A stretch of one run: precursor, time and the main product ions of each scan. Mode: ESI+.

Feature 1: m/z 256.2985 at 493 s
mz;Abund
104.9205;0.06
116.9341;0.07
121.0262;0.09
127.0013;0.08
128.0712;0.07
128.9850;0.09
132.9619;0.05
141.0708;0.08
142.0630;0.10
144.0102;0.05
150.9172;0.07
154.0681;0.06
168.0830;0.08
176.1097;0.07
178.9978;0.08
181.0407;0.05
184.9121;0.05
187.1190;0.07
192.0627;0.07
203.0388;0.07
209.0985;0.09
214.9087;0.08
221.1122;0.08
222.1196;0.07
234.1919;0.06
239.9808;0.07
256.2997;1.00

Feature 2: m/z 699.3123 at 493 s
mz;Abund
197.1100;0.09
204.9205;0.09
221.1058;0.10
243.1205;0.12
248.1322;0.09
264.8690;0.09
265.1343;0.17
266.1455;0.09
267.1464;0.10
267.1966;0.09
281.1267;0.86
282.1285;0.17
283.1388;0.09
289.1307;0.14
321.1970;0.09
326.3001;0.11
332.1751;0.14
333.0324;0.09
349.1513;0.24
350.1485;0.10
362.2269;0.10
369.2915;0.12
375.1751;0.09
419.1941;1.00
420.1959;0.42
421.2119;0.13
650.1452;0.10
699.3093;0.29

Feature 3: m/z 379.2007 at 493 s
mz;Abund
95.0720;0.11
110.0627;0.11
115.0883;0.11
129.0642;0.10
137.9513;0.13
138.0588;0.11
143.0830;0.20
146.9075;0.13
150.0359;0.13
152.0760;0.11
154.0849;0.37
155.0695;0.35
157.0045;0.11
167.0715;0.11
168.0792;0.21
170.0947;1.00
171.0126;0.11
178.0872;0.12
191.0985;0.11
192.9796;0.12
206.0961;0.10
222.1146;0.15
232.1284;0.10
263.1098;0.10
281.1356;0.10
292.1778;0.10
299.0731;0.12
361.1519;0.11

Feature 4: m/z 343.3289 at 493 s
mz;Abund
121.0262;0.08
123.1153;0.08
134.9915;0.11
159.1164;0.07
171.0881;0.07
171.1245;0.12
177.9051;0.08
185.2180;0.10
190.9802;0.09
237.8213;0.08
247.8323;0.09
255.1198;0.09
255.2294;0.23
256.0584;0.10
256.2432;0.09
268.1018;0.11
269.1946;0.09
271.0723;0.10
273.8615;0.08
280.1719;0.11
280.2652;0.09
282.2780;1.00
282.7162;0.08
283.2820;0.10
313.2073;0.08
326.1419;0.08
326.3031;0.44
329.3018;0.08

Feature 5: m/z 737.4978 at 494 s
mz;Abund
103.0516;0.09
144.0806;0.16
211.1011;0.07
213.7956;0.07
231.1076;0.08
238.9183;0.08
247.0339;0.11
254.1352;0.14
281.1356;0.08
282.1342;0.08
299.1144;0.10
307.1432;0.10
309.1575;0.10
321.2220;0.09
332.1794;0.10
352.1537;0.09
364.1949;0.08
373.1415;0.09
376.0499;0.08
381.1773;0.07
388.2823;0.08
425.2345;0.08
484.2625;0.08
506.1630;0.07
544.2523;0.08
602.5494;0.08
621.2178;0.11
737.5034;1.00

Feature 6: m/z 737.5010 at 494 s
mz;Abund
147.0741;0.07
162.0241;0.07
170.0874;0.08
171.0882;0.08
179.0778;0.07
194.1288;0.06
214.0956;0.09
221.2130;0.11
253.1591;0.07
270.1590;0.07
281.0223;0.07
281.1406;0.09
287.1140;0.09
295.1726;0.07
303.1064;0.06
307.1330;0.07
321.2079;0.07
364.1882;0.07
457.4757;0.08
558.6054;0.07
592.7940;0.07
643.5045;0.08
658.1427;0.07
678.9947;0.07
696.7896;0.07
708.2104;0.07
709.3072;0.08
737.5034;1.00

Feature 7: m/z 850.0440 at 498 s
mz;Abund
165.9749;0.11
183.9526;0.10
188.9613;0.10
191.0463;0.10
215.9663;0.11
226.0674;0.12
281.1329;0.09
291.0596;0.10
303.1000;0.09
339.9326;0.10
366.9927;0.10
373.1531;0.17
432.1742;0.09
432.9649;0.11
462.3156;0.09
482.9860;0.09
488.0322;0.12
519.1232;0.11
552.1231;0.11
563.9823;0.10
583.9542;0.11
676.0104;0.13
676.9827;0.11
696.0120;0.12
806.7805;0.09
808.0017;1.00
809.9908;0.12
847.5508;0.15

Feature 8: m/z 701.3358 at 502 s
mz;Abund
123.0447;0.09
144.0819;0.21
155.1199;0.10
168.0739;0.10
170.0938;0.24
171.0908;0.14
222.1138;0.10
223.1226;0.09
224.1256;0.12
226.9575;0.10
230.2734;0.12
236.1210;0.09
242.9997;0.08
246.1153;0.09
249.1250;0.10
250.0810;0.11
251.0829;0.08
281.1303;0.26
329.2298;0.09
332.7821;0.10
351.1694;1.00
352.1690;0.21
372.1160;0.09
389.1753;0.14
421.2157;0.23
468.2017;0.12
476.9936;0.10
536.6646;0.11

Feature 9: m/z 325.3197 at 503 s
mz;Abund
106.0411;0.06
111.0946;0.07
119.0833;0.10
128.9060;0.07
140.9787;0.06
141.1048;0.07
142.0964;0.06
153.1358;0.08
155.1207;0.12
169.1387;0.06
196.1139;0.08
199.1693;0.06
209.2080;0.06
211.1734;0.06
212.1866;0.07
213.0282;0.06
219.2197;0.06
226.2082;0.07
234.1190;0.08
246.0091;0.06
251.9604;0.07
267.2355;0.06
280.3016;0.07
282.2934;0.12
283.8655;0.07
314.8652;0.07
323.3101;0.10
325.3206;1.00

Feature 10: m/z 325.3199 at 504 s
mz;Abund
101.0451;0.10
101.9736;0.07
111.0757;0.08
128.0961;0.06
138.0683;0.08
141.1041;0.06
153.0496;0.06
155.1199;0.06
159.0839;0.07
167.9424;0.07
181.0944;0.06
181.1733;0.06
182.9607;0.08
183.1518;0.06
196.0860;0.06
210.1245;0.06
244.1832;0.08
257.0661;0.08
258.8818;0.08
267.2326;0.06
278.3030;0.09
281.2941;0.25
282.2948;0.06
297.1627;0.06
307.3109;0.06
310.8730;0.07
313.3520;0.07
325.3201;1.00

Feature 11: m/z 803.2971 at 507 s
mz;Abund
107.9474;0.09
133.0263;0.18
144.0809;1.00
145.0818;0.19
154.0954;0.10
161.0243;0.18
169.0714;0.11
170.0900;0.12
174.0531;0.09
213.0510;0.10
231.0109;0.11
249.1381;0.17
249.1659;0.14
250.1470;0.13
259.1669;0.10
281.1291;0.10
309.8807;0.10
317.1189;0.10
323.0769;0.10
349.1537;0.15
350.1556;0.19
351.1689;0.16
354.0164;0.10
384.7882;0.11
479.1563;0.16
673.2441;0.16
800.3378;0.13
801.5033;0.15

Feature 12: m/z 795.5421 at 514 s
mz;Abund
117.0934;0.03
133.0835;0.04
156.9895;0.04
175.1101;0.04
181.0781;0.03
217.0146;0.03
311.0377;0.03
330.9000;0.03
335.1891;0.03
394.2979;0.03
399.7190;0.04
403.1165;0.03
426.9147;0.03
449.0768;0.03
450.2459;0.03
456.1651;0.04
458.9792;0.04
459.1370;0.04
482.1755;0.03
486.2266;0.04
521.0959;0.04
551.0057;0.03
623.3526;0.05
640.0753;0.03
653.0308;0.03
720.8290;0.04
728.2113;0.03
795.5422;1.00

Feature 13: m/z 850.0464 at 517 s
mz;Abund
153.9816;0.07
198.1200;0.08
228.9167;0.07
245.9433;0.07
251.1236;0.07
288.0048;0.07
296.9737;0.07
328.9623;0.08
355.2079;0.08
360.9194;0.10
391.9402;0.07
394.4561;0.07
471.8300;0.09
509.0867;0.08
513.7136;0.09
563.9639;0.16
565.9531;0.07
583.9879;0.07
615.2643;0.07
675.9567;0.11
693.9931;0.09
696.0093;0.10
725.6946;0.07
801.1989;0.09
808.0000;1.00
808.4827;0.09
809.0022;0.16
847.5307;0.09

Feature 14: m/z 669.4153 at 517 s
mz;Abund
139.0733;0.09
142.0654;0.09
163.1103;0.08
189.0843;0.08
220.9494;0.08
222.1166;0.11
236.1330;0.11
285.9548;0.10
298.0379;0.09
323.1403;0.12
327.1599;0.10
327.1959;0.10
334.1447;0.11
345.1558;0.10
347.1703;0.10
351.2242;0.08
386.2769;0.09
408.8874;0.09
411.8467;0.11
426.6557;0.11
436.1386;0.10
442.4920;0.10
451.4799;0.14
489.4797;0.11
491.4544;0.09
526.0706;0.11
667.3289;0.10
669.4229;1.00

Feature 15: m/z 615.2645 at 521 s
mz;Abund
115.0798;0.14
137.0457;0.18
154.0841;0.22
222.1039;0.20
223.1152;0.25
244.0958;0.23
245.0888;0.18
255.1451;0.18
293.1310;0.18
331.1462;0.25
333.1340;0.14
362.1699;0.16
401.1788;0.32
402.1858;0.16
403.1654;0.20
417.1798;0.72
418.1846;0.44
451.1374;0.16
481.1703;0.22
483.2030;0.15
485.1870;0.15
507.2291;0.14
515.4969;0.16
551.2065;0.19
553.2317;0.15
583.2363;0.29
612.3303;0.17
615.2601;1.00

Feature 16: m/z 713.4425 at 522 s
mz;Abund
97.0989;0.10
137.0970;0.09
157.0069;0.09
183.0466;0.08
183.0978;0.11
185.0392;0.08
215.1392;0.10
237.9102;0.11
240.1257;0.08
243.1297;0.12
247.9826;0.08
261.2084;0.09
272.9439;0.10
288.9411;0.12
345.1372;0.09
364.1612;0.10
399.1621;0.09
405.0368;0.08
468.8172;0.10
473.7601;0.08
493.4241;0.11
535.6270;0.09
648.3295;0.08
660.1400;0.09
675.0478;0.10
709.4602;0.08
709.9533;0.11
713.4448;1.00

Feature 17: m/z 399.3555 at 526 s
mz;Abund
109.0960;0.09
146.0620;0.07
168.8255;0.09
171.0546;0.07
186.0751;0.06
188.1714;0.07
192.8884;0.08
194.1620;0.10
209.0209;0.08
213.2024;0.09
225.7862;0.07
245.1139;0.10
253.2129;0.09
254.8053;0.09
256.9383;0.08
260.9674;0.06
262.1036;0.08
270.2014;0.08
283.1951;0.09
283.2623;1.00
284.2715;0.08
293.9496;0.07
296.2934;0.56
297.2964;0.21
307.0073;0.06
321.0937;0.09
329.1647;0.06
352.2883;0.08

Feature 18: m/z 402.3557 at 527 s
mz;Abund
111.0085;0.13
111.0484;0.06
113.1366;0.07
117.0719;0.10
120.0996;0.10
135.0401;0.10
137.1157;0.09
147.8716;0.09
155.9489;0.12
156.0732;0.09
182.0033;0.05
193.0846;0.08
230.8958;0.08
260.0164;0.09
268.8290;0.10
281.1089;0.07
283.2631;1.00
284.2667;0.54
285.2687;0.11
293.1311;0.06
296.2932;0.07
297.3184;0.07
298.3129;0.12
302.2793;0.07
316.1872;0.09
317.1612;0.07
369.3068;0.11
402.3537;0.10

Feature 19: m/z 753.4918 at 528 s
mz;Abund
111.0420;0.10
133.0858;0.09
240.1132;0.09
251.2780;0.10
308.1309;0.09
316.1940;0.10
324.2610;0.09
341.0597;0.11
362.0486;0.09
381.2003;0.10
403.2641;0.08
416.7849;0.10
437.8359;0.14
440.7852;0.11
443.2121;0.10
448.3514;0.08
469.2911;0.09
507.2782;0.08
515.3295;0.09
523.3030;0.11
556.1612;0.08
579.9301;0.12
682.8284;0.11
686.0548;0.09
711.9661;0.09
718.0633;0.09
737.2079;0.09
753.4935;1.00

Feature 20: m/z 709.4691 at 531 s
mz;Abund
107.0558;0.12
141.0873;0.14
147.0860;0.16
187.0237;0.12
217.0762;0.12
221.1477;0.15
271.1541;0.14
273.2491;0.19
279.2265;0.11
282.9237;0.11
287.1407;0.16
301.8745;0.17
334.8144;0.13
334.8545;0.13
341.0232;0.12
365.2673;0.15
387.9019;0.12
436.7790;0.13
441.8391;0.13
479.2387;0.14
481.2363;0.11
594.9761;0.13
620.9052;0.15
635.3909;0.11
645.4087;0.14
647.1847;0.14
707.4539;0.12
709.4658;1.00

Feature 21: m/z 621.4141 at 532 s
mz;Abund
128.9625;0.12
136.0574;0.11
164.8895;0.10
179.0112;0.10
188.0704;0.12
188.2370;0.10
211.1788;0.13
229.1632;0.14
245.8935;0.09
254.0497;0.10
254.1449;0.10
277.2252;0.10
305.1166;0.11
309.0998;0.16
313.2109;0.09
319.2311;0.12
325.1723;0.10
361.1596;0.09
367.1453;0.11
367.2559;0.12
391.2964;0.11
435.1709;0.11
447.4800;0.10
455.7531;0.10
496.3600;0.11
592.7987;0.12
619.4781;0.15
621.4147;1.00

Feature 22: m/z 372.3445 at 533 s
mz;Abund
95.0876;0.06
105.9407;0.06
106.0636;0.09
116.9751;0.05
123.1220;0.11
124.9907;0.06
141.0355;0.06
151.0641;0.08
152.1767;0.08
163.0419;0.08
166.9482;0.07
196.8755;0.08
215.1249;0.09
234.9145;0.08
238.1131;0.08
245.0392;0.06
253.1211;0.07
255.1995;0.07
263.0551;0.06
271.2200;0.08
272.9205;0.10
282.2883;0.08
283.2623;1.00
284.2665;0.41
285.2669;0.15
320.3204;0.06
354.3348;0.07
356.3382;0.06

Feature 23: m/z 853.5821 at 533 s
mz;Abund
149.0600;0.05
149.9556;0.06
154.0163;0.07
165.0890;0.08
193.0046;0.05
201.8524;0.05
237.1528;0.06
258.9554;0.06
271.9317;0.06
321.9360;0.06
340.9206;0.05
390.9659;0.07
405.0573;0.05
407.8983;0.07
543.9659;0.07
563.9810;0.06
583.5410;0.07
635.9786;0.06
642.0866;0.05
676.9581;0.07
697.1680;0.10
701.1887;0.06
781.0525;0.05
807.9988;0.27
809.9878;0.07
811.3609;0.05
847.9802;0.05
853.5850;1.00

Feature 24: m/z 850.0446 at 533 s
mz;Abund
104.9250;0.15
111.9742;0.14
117.0935;0.13
183.0414;0.12
187.9450;0.11
223.0106;0.12
233.1911;0.14
246.9184;0.13
275.2039;0.13
328.9807;0.13
348.9770;0.16
359.9542;0.12
371.1108;0.12
394.9191;0.11
429.9596;0.12
431.9510;0.12
442.8777;0.12
502.0210;0.14
507.2930;0.12
531.0450;0.11
543.9671;0.19
561.9581;0.12
568.0342;0.11
675.9839;0.15
808.0042;1.00
808.9806;0.20
808.9952;0.21
809.0175;0.13

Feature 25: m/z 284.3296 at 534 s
mz;Abund
119.0051;0.11
135.1188;0.09
142.1557;0.07
166.0827;0.09
173.0986;0.09
185.0530;0.06
218.8541;0.06
223.0165;0.07
243.8972;0.08
249.8450;0.10
263.8983;0.06
284.3298;1.00

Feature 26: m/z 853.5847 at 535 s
mz;Abund
175.9910;0.04
215.1220;0.04
226.9572;0.04
243.9438;0.04
245.9311;0.05
284.9160;0.05
291.0632;0.04
300.9384;0.05
305.8786;0.04
343.9481;0.04
369.0012;0.04
391.1273;0.04
442.7479;0.04
445.7767;0.05
471.9429;0.04
527.9948;0.04
563.9526;0.04
621.4316;0.04
631.1293;0.04
674.9607;0.04
694.8052;0.04
763.0355;0.04
772.5708;0.05
800.1915;0.04
808.0037;0.14
809.0107;0.12
831.8756;0.04
853.5815;1.00

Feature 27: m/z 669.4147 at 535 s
mz;Abund
103.1244;0.11
118.1339;0.10
184.0958;0.10
185.0774;0.07
187.0048;0.08
202.0758;0.08
217.0881;0.07
243.1145;0.07
248.0456;0.07
259.1156;0.08
275.0289;0.08
290.1471;0.09
315.1655;0.08
322.2754;0.10
358.1288;0.08
367.2484;0.10
375.1938;0.09
381.3020;0.10
385.1124;0.08
403.3967;0.14
419.2212;0.10
453.2287;0.07
464.2308;0.08
476.2028;0.11
505.5994;0.08
597.2996;0.07
644.5096;0.09
669.4158;1.00

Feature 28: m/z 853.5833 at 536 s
mz;Abund
156.9921;0.05
223.2186;0.06
227.1460;0.07
243.0554;0.06
288.9278;0.09
312.0566;0.06
337.9430;0.06
348.9639;0.05
350.9745;0.05
390.9854;0.05
412.9382;0.05
480.0279;0.05
482.2064;0.06
544.9492;0.05
573.4783;0.05
587.7359;0.05
636.9775;0.06
647.7878;0.05
694.0129;0.05
741.2727;0.05
752.1992;0.05
799.1218;0.05
807.1029;0.05
808.0000;0.20
808.9811;0.10
811.5760;0.05
851.2924;0.05
853.5845;1.00

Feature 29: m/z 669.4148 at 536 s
mz;Abund
104.9351;0.12
129.9838;0.11
141.1252;0.11
151.0371;0.13
162.8436;0.10
170.0925;0.12
177.0513;0.10
215.0862;0.09
235.0548;0.14
259.1251;0.10
276.1621;0.12
313.1968;0.15
317.0798;0.15
321.1329;0.10
331.1876;0.11
353.2415;0.11
356.7332;0.09
420.2259;0.10
436.9165;0.10
442.4880;0.09
452.0217;0.10
499.2286;0.09
499.4599;0.11
602.4763;0.14
666.3939;0.10
666.4413;0.10
667.1391;0.10
669.4178;1.00

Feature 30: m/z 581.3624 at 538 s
mz;Abund
97.0676;0.10
103.8552;0.10
139.0404;0.21
142.9373;0.11
145.0797;0.11
167.1975;0.12
171.0645;0.11
188.0757;0.14
208.1009;0.12
211.0947;0.12
225.0688;0.16
232.0888;0.11
243.1235;0.10
266.0687;0.12
268.2027;0.14
271.1475;0.10
276.2644;0.11
285.1043;0.10
301.1487;0.10
308.1799;0.09
310.8411;0.09
311.2939;0.11
333.1864;0.11
347.1619;0.11
369.1575;0.13
375.1972;0.11
578.6705;0.14
581.3654;1.00

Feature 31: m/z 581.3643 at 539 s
mz;Abund
95.0914;0.12
105.0676;0.09
138.0986;0.08
139.0381;0.09
148.9286;0.09
154.0779;0.10
167.0355;0.13
170.0016;0.09
171.0594;0.11
175.0285;0.10
180.1046;0.09
181.1022;0.11
208.0981;0.08
215.1217;0.10
226.9419;0.10
234.8624;0.08
253.8529;0.09
320.2096;0.09
346.1512;0.09
352.1424;0.08
395.6824;0.08
401.1829;0.17
468.8000;0.09
504.4941;0.09
509.2742;0.09
517.4646;0.09
548.4252;0.11
581.3621;1.00

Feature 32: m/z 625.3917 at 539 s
mz;Abund
127.0394;0.09
175.1312;0.07
186.0858;0.14
199.0919;0.07
200.1112;0.09
201.0781;0.09
215.0857;0.12
315.0698;0.09
331.1644;0.08
331.2151;0.07
335.1787;0.10
343.1398;0.09
369.2800;0.10
373.1799;0.08
387.1653;0.08
389.1848;0.07
391.1938;0.10
392.1037;0.09
395.9675;0.08
444.8229;0.08
445.0664;0.08
472.6648;0.09
510.6821;0.09
588.2665;0.07
597.1482;0.08
608.4753;0.07
622.3840;0.08
625.3919;1.00

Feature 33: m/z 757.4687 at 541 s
mz;Abund
133.0881;0.04
153.0864;0.03
155.0652;0.07
183.1059;0.04
186.0888;0.03
200.1028;0.03
201.0725;0.03
214.1071;0.03
215.0926;0.03
216.1008;0.03
230.1041;0.03
243.1138;0.03
266.9168;0.03
287.1441;0.04
299.1660;0.04
331.1660;0.04
361.1594;0.03
379.0198;0.03
388.1999;0.03
413.1241;0.03
435.2371;0.03
467.1945;0.03
479.2407;0.03
541.2939;0.03
544.0618;0.03
545.0697;0.03
749.2758;0.03
757.4688;1.00

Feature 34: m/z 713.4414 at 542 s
mz;Abund
127.0393;0.02
142.0593;0.02
157.0816;0.03
171.0616;0.03
184.1008;0.02
199.0909;0.06
215.0879;0.02
233.1785;0.03
252.0294;0.02
258.1485;0.02
287.1525;0.03
309.9362;0.02
315.1649;0.02
316.8632;0.03
331.1754;0.04
431.3796;0.02
436.2297;0.03
445.0912;0.03
468.6876;0.04
590.9204;0.02
596.9191;0.02
616.7408;0.03
641.3423;0.04
660.4208;0.03
661.5618;0.02
701.5090;0.03
709.0197;0.02
713.4411;1.00

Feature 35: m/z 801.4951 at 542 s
mz;Abund
127.0169;0.09
135.0006;0.06
156.9519;0.07
199.0903;0.12
227.0857;0.11
256.1187;0.07
327.2640;0.10
343.1168;0.07
343.1368;0.08
350.1528;0.09
351.1754;0.11
381.2624;0.10
407.1382;0.07
458.0498;0.08
463.1752;0.09
463.2356;0.07
479.7874;0.08
496.1465;0.09
533.2616;0.09
541.0480;0.08
571.0826;0.15
626.9799;0.08
663.2676;0.07
670.4323;0.08
743.2238;0.06
768.4203;0.07
774.3628;0.07
801.4949;1.00

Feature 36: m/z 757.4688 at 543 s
mz;Abund
184.1064;0.09
233.1392;0.07
234.0026;0.07
240.0671;0.08
287.1340;0.08
288.1500;0.07
299.1591;0.06
322.9292;0.07
343.1214;0.07
347.1591;0.07
371.9506;0.08
404.2482;0.07
409.1490;0.07
413.1403;0.07
419.2307;0.10
439.2365;0.06
447.1851;0.06
453.1773;0.07
530.1459;0.10
562.5822;0.09
589.1937;0.06
592.0474;0.09
594.7237;0.08
623.8694;0.07
702.0051;0.07
711.9456;0.07
714.0374;0.06
757.4703;1.00

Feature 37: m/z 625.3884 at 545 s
mz;Abund
155.0603;0.04
184.0969;0.06
186.0813;0.07
186.1048;0.05
187.0972;0.04
199.0928;0.05
200.1045;0.05
209.0179;0.04
215.0955;0.04
216.1007;0.04
218.0832;0.04
227.1279;0.04
243.1298;0.04
245.0913;0.05
261.9327;0.05
287.1465;0.07
311.1269;0.05
347.1575;0.04
375.2046;0.05
440.1422;0.04
441.1324;0.05
446.2806;0.04
452.8088;0.04
453.2917;0.04
470.4994;0.04
593.3703;0.04
623.4818;0.05
625.3913;1.00

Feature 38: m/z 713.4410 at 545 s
mz;Abund
186.0831;0.08
187.0155;0.10
202.0813;0.08
215.0838;0.07
221.1329;0.09
221.8260;0.07
230.1131;0.11
242.1253;0.07
261.9843;0.08
262.1067;0.08
263.1259;0.08
281.1221;0.08
311.1197;0.09
347.3705;0.08
365.1266;0.07
370.1716;0.08
381.2355;0.07
385.9796;0.07
392.1431;0.07
410.1561;0.07
427.9681;0.07
479.2823;0.10
516.8671;0.11
539.0273;0.08
635.2454;0.09
681.4026;0.08
694.4282;0.08
713.4464;1.00

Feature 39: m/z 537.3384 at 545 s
mz;Abund
127.0304;0.10
136.9572;0.10
142.0630;0.11
150.9734;0.13
156.0706;0.08
180.9309;0.08
197.9716;0.10
199.0933;0.18
210.8924;0.11
221.2158;0.13
226.9030;0.09
230.9048;0.12
259.0096;0.11
265.1087;0.10
287.1374;0.22
297.9005;0.10
307.8726;0.08
347.1517;0.08
371.7778;0.08
378.3691;0.11
390.7963;0.09
405.2091;0.11
440.3092;0.08
533.8183;0.10
534.3427;0.13
535.3065;0.13
535.6639;0.08
537.3389;1.00

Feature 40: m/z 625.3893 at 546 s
mz;Abund
95.1030;0.04
139.0481;0.04
139.0766;0.04
142.0630;0.04
156.0657;0.03
159.0435;0.03
171.0602;0.04
177.9634;0.03
199.0956;0.05
227.1299;0.04
236.9105;0.04
243.1146;0.06
271.1421;0.08
287.1518;0.06
288.1869;0.04
288.9280;0.03
311.1286;0.03
348.1797;0.03
357.1649;0.03
375.2026;0.07
492.5713;0.04
513.2648;0.05
524.5516;0.03
526.2669;0.03
617.0528;0.04
622.8906;0.03
623.4122;0.04
625.3914;1.00

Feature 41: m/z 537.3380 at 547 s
mz;Abund
99.0443;0.06
121.0284;0.06
144.0388;0.06
155.0669;0.08
170.0872;0.11
171.0662;0.11
176.9347;0.06
183.0977;0.06
185.0762;0.06
186.0834;0.07
214.1158;0.06
215.0872;0.07
243.1222;0.14
249.0399;0.06
257.0657;0.06
287.1508;0.07
288.1398;0.07
288.9242;0.06
311.2447;0.06
312.1865;0.06
331.1677;0.10
360.1992;0.08
369.2569;0.06
370.9991;0.07
426.2172;0.07
477.1039;0.08
534.8442;0.07
537.3415;1.00

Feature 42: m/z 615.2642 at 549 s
mz;Abund
121.0130;0.08
154.0877;0.08
165.0516;0.07
170.0923;0.08
193.0237;0.09
231.0802;0.08
235.0972;0.07
283.0843;0.08
293.1377;0.08
295.0799;0.15
297.1451;0.08
343.1249;0.09
369.1612;0.07
377.1465;0.07
388.0272;0.09
401.1825;0.09
403.1597;0.27
404.1624;0.12
481.1697;0.10
492.2221;0.07
499.1881;0.09
514.1957;0.10
515.2109;0.08
546.2338;0.09
581.2154;0.07
583.2468;0.15
584.2422;0.09
615.2638;1.00

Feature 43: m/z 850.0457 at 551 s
mz;Abund
224.8063;0.11
224.9078;0.14
245.9435;0.14
259.0899;0.12
330.0427;0.13
343.1302;0.13
344.1214;0.18
368.9819;0.11
409.9830;0.11
442.0150;0.14
472.9333;0.11
519.3455;0.12
563.2341;0.13
579.7337;0.13
583.9494;0.13
589.3735;0.11
629.1155;0.13
629.5745;0.20
635.9553;0.11
642.9288;0.14
655.5358;0.11
675.9781;0.13
694.9465;0.12
715.9323;0.11
753.3896;0.12
807.9994;1.00
808.9952;0.38
847.4408;0.11

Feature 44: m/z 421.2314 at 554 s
mz;Abund
96.0585;0.16
118.9660;0.14
128.0645;0.11
144.0413;0.13
146.9806;1.00
149.1304;0.13
158.9132;0.12
162.1181;0.14
167.0691;0.13
169.0972;0.13
172.9965;0.12
203.0378;0.21
204.1635;0.12
207.1261;0.11
220.2076;0.13
221.0545;0.27
223.0640;0.15
226.9181;0.12
239.8946;0.12
255.0595;0.13
279.8657;0.11
321.1400;0.55
322.1466;0.19
359.2520;0.13
361.2731;0.12
377.0813;0.13
377.2321;0.12
421.2357;0.50

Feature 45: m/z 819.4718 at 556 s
mz;Abund
146.9821;0.14
164.9943;0.05
203.0587;0.04
221.0577;0.07
236.0414;0.04
239.0691;0.04
314.3320;0.04
321.1412;0.17
421.2330;1.00
422.0271;0.06
422.2372;0.16
423.2343;0.08
439.0867;0.05
455.1924;0.04
571.0311;0.04
605.4160;0.04
789.3397;0.04

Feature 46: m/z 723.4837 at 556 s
mz;Abund
132.9872;0.05
217.0822;0.05
221.0443;0.05
235.0910;0.04
255.1199;0.05
282.0742;0.06
287.1443;0.05
323.2479;0.05
327.1313;0.04
329.2369;0.05
332.2267;0.05
361.1520;0.05
399.3493;0.05
405.0732;0.04
421.2314;0.13
437.1786;0.05
438.9616;0.05
472.1547;0.06
497.3227;0.05
503.0381;0.06
519.0236;0.06
528.1455;0.05
584.2477;0.05
710.7124;0.05
717.9149;0.05
721.2557;0.05
721.3685;0.05
723.4823;1.00

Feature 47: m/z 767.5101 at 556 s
mz;Abund
127.8776;0.11
221.0571;0.11
226.9467;0.08
227.1970;0.09
234.0489;0.11
252.2668;0.12
258.0562;0.08
269.0478;0.09
278.9208;0.10
290.9680;0.08
321.1404;0.21
347.0073;0.08
347.1742;0.09
353.2004;0.11
358.1626;0.08
363.1671;0.08
380.7580;0.10
393.1648;0.08
397.8394;0.09
421.2281;0.39
422.2366;0.25
423.2202;0.12
459.1885;0.11
469.7618;0.11
556.0774;0.09
572.2493;0.09
765.4095;0.09
767.5107;1.00

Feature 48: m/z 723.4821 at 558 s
mz;Abund
149.0187;0.06
158.9659;0.06
191.0492;0.08
205.9249;0.07
217.0879;0.08
234.9817;0.07
235.1038;0.08
297.8665;0.07
306.2199;0.08
306.9936;0.09
352.8005;0.07
352.8379;0.07
413.2622;0.06
415.7259;0.06
441.0034;0.06
443.0999;0.07
457.3354;0.06
479.1696;0.06
489.1897;0.08
498.9133;0.06
509.1707;0.12
517.1257;0.07
593.1045;0.07
636.9429;0.08
640.0510;0.06
660.0601;0.07
668.4820;0.09
723.4820;1.00

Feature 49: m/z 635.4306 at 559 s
mz;Abund
144.9553;0.03
158.9709;0.04
159.1115;0.04
169.0274;0.03
214.9994;0.03
227.2031;0.04
252.8774;0.03
257.0086;0.03
269.0675;0.03
299.1284;0.03
330.1947;0.03
340.1603;0.04
352.1614;0.03
355.2120;0.03
357.0374;0.03
357.1523;0.05
358.1463;0.05
362.1552;0.03
391.4225;0.04
405.1534;0.03
422.1336;0.04
471.2125;0.03
497.1054;0.04
525.1448;0.05
555.8757;0.03
589.3633;0.03
633.3963;0.03
635.4314;1.00

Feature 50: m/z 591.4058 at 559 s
mz;Abund
127.0709;0.10
139.0429;0.11
140.1434;0.08
144.0819;0.10
157.0171;0.11
170.0900;0.10
187.1463;0.08
227.1911;0.08
235.2013;0.09
287.1545;0.08
287.2051;0.10
301.1525;0.09
313.2040;0.09
377.2630;0.09
423.9799;0.10
434.0840;0.09
439.1994;0.09
439.7001;0.10
441.0157;0.08
483.2779;0.09
489.2160;0.11
490.1320;0.08
492.2935;0.10
510.1700;0.08
516.8359;0.08
550.7586;0.12
576.1555;0.11
591.4067;1.00

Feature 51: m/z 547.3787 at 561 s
mz;Abund
156.0732;0.09
184.0741;0.11
188.0868;0.10
203.0501;0.09
214.8825;0.08
249.8479;0.10
255.0594;0.08
257.8355;0.09
291.1649;0.07
291.1954;0.08
315.0522;0.07
326.9692;0.08
349.2799;0.13
350.8850;0.08
360.3354;0.10
369.2265;0.09
378.8611;0.09
404.6886;0.12
428.2401;0.07
436.9497;0.07
458.2889;0.07
479.1735;0.09
479.8185;0.10
480.0496;0.09
526.2443;0.07
540.1000;0.12
545.1861;0.08
547.3787;1.00

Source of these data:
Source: Psychotria acuminata
Acquired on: impact
Preparation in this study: Plant extracts analysed at 10x, 20x or 100x dilution by LC-MS/MS on a Bruker impact QTOF.
Dose: 100x dilution
Material: plant extract
Title: Psychotria Plant Extracts
